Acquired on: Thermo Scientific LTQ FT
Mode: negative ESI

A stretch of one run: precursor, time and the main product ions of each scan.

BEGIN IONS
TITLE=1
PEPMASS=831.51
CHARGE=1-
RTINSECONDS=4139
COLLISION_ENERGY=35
240.96 14
255.21 31
256.40 4
277.17 7
296.98 18
391.07 60
392.10 7
413.19 14
553.19 100
554.26 23
571.28 25
572.30 5
575.13 27
576.23 5
728.58 14
785.42 5
END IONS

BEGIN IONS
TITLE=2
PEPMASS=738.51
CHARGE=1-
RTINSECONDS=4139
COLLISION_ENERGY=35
277.20 11
279.18 100
280.26 17
476.16 14
END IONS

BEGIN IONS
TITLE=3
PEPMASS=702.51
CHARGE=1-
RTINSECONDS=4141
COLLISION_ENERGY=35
255.22 27
267.20 100
268.26 15
452.14 13
END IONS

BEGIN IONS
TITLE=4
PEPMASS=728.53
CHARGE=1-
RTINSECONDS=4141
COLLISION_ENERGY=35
267.16 100
268.25 13
281.16 49
282.28 10
464.29 8
478.24 19
659.19 7
710.02 6
END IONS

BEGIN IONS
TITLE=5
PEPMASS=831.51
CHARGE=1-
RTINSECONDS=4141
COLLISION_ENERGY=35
241.00 15
255.15 42
256.16 7
277.15 19
296.97 17
314.85 6
391.07 58
392.24 6
413.04 13
553.20 100
554.35 15
571.25 29
572.25 6
575.16 24
728.14 8
770.26 5
783.60 5
786.26 5
END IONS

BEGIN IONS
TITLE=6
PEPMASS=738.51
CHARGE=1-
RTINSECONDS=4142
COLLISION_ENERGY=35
277.18 12
279.18 100
280.29 14
476.27 13
END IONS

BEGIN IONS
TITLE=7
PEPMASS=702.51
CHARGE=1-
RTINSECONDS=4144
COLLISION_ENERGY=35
255.31 31
267.18 100
268.21 17
452.13 17
453.26 5
END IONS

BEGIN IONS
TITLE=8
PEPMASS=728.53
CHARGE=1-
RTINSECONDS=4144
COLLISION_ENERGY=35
267.19 100
268.15 11
281.20 46
282.27 8
464.12 5
478.14 18
659.10 6
END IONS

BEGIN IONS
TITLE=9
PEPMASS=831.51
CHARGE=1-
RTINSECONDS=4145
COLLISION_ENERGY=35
240.94 14
255.22 42
256.22 7
277.16 18
296.99 17
391.19 64
392.16 9
553.23 100
554.29 17
571.24 29
572.41 4
575.29 28
576.27 6
711.13 5
728.85 4
753.34 4
769.29 8
786.33 4
END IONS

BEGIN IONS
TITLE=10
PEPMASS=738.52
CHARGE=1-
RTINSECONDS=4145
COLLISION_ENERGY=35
277.13 16
279.11 100
280.23 21
476.17 14
END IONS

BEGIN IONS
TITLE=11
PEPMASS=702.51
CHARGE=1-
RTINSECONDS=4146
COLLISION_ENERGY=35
255.23 25
267.17 100
268.15 15
452.15 14
END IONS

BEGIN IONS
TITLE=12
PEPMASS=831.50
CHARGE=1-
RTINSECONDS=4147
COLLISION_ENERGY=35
241.06 15
255.26 40
277.32 13
297.07 20
391.11 45
392.19 8
413.17 11
553.17 100
554.19 18
571.27 22
575.28 18
727.90 9
728.85 6
769.22 9
785.00 4
END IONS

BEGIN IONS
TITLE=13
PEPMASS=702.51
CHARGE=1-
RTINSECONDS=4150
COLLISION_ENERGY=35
255.20 27
256.16 6
267.17 100
268.26 15
452.25 16
END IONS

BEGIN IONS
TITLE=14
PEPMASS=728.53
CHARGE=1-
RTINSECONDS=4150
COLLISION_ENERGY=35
267.15 100
268.23 14
281.18 51
282.24 7
478.16 17
659.31 7
710.09 6
END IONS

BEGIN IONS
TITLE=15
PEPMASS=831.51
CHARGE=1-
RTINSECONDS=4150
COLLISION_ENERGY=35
241.01 16
255.32 34
277.22 17
297.01 18
391.12 58
392.20 12
413.16 11
553.22 100
554.32 20
571.31 25
572.24 5
575.16 29
576.18 8
710.94 6
728.90 9
761.55 7
762.70 4
769.23 9
END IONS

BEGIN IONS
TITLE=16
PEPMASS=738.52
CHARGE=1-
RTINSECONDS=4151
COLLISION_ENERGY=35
277.24 13
279.11 100
280.18 17
476.12 15
END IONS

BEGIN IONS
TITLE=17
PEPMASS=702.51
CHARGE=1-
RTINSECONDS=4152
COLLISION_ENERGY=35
255.20 30
267.19 100
268.21 17
452.12 16
END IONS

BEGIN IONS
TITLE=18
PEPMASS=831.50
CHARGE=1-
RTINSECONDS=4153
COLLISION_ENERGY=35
240.96 20
255.15 51
256.21 5
277.18 17
297.08 16
391.10 62
392.20 13
413.13 9
553.19 100
554.30 27
571.26 26
575.29 21
727.72 4
728.80 13
784.00 5
END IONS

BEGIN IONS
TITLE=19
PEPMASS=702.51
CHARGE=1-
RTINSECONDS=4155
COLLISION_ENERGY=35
255.22 29
256.26 5
267.18 100
268.15 14
452.24 14
END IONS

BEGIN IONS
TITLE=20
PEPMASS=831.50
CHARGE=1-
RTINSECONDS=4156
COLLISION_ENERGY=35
241.04 16
255.28 37
256.26 5
277.23 14
297.01 13
391.07 62
392.04 11
413.15 8
553.19 100
554.24 19
571.25 25
572.29 5
575.12 23
576.27 4
711.16 5
728.84 8
769.10 5
770.11 6
END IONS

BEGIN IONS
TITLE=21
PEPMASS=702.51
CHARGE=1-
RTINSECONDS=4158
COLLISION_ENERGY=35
255.22 26
256.21 4
267.18 100
268.19 13
452.13 12
END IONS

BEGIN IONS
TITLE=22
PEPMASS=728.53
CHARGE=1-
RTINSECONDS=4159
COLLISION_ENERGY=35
267.20 100
268.23 19
281.16 54
282.27 12
478.11 18
479.14 4
659.26 7
660.20 6
710.03 6
END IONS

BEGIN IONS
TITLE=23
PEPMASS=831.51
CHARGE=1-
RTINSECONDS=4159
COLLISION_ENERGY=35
241.11 11
255.19 39
256.39 5
277.14 16
296.98 13
391.22 57
392.23 10
413.10 9
553.31 100
554.29 16
571.19 23
575.21 25
593.26 5
727.78 4
728.65 7
769.35 6
END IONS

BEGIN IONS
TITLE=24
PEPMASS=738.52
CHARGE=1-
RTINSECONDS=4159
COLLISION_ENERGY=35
277.16 15
279.17 100
280.24 18
476.18 13
END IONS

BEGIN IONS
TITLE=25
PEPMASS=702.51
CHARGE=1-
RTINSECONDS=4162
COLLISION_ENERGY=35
255.28 26
256.31 4
267.20 100
268.16 14
452.11 18
END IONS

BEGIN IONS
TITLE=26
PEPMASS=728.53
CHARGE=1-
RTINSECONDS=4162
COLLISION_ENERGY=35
267.22 100
268.29 15
281.24 53
282.32 9
464.33 4
478.15 17
659.28 8
END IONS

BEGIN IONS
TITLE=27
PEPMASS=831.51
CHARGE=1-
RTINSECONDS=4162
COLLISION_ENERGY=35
241.00 16
255.21 42
256.31 8
277.26 19
297.04 18
391.05 70
392.22 8
413.11 6
553.19 100
554.25 28
571.26 27
575.25 29
576.21 5
593.13 4
668.73 4
728.11 6
729.04 7
769.58 7
END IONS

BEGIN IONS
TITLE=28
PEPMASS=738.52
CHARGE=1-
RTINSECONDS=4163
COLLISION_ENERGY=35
277.20 16
278.34 5
279.14 100
280.23 17
476.08 16
END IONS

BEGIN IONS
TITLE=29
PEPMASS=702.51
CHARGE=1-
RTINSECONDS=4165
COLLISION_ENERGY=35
255.16 31
256.33 4
267.12 100
268.08 14
452.23 18
END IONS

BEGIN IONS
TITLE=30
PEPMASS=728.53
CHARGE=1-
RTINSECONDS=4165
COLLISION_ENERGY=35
267.17 100
268.18 15
281.18 49
282.27 5
478.25 15
479.21 5
659.30 6
660.36 4
710.06 6
END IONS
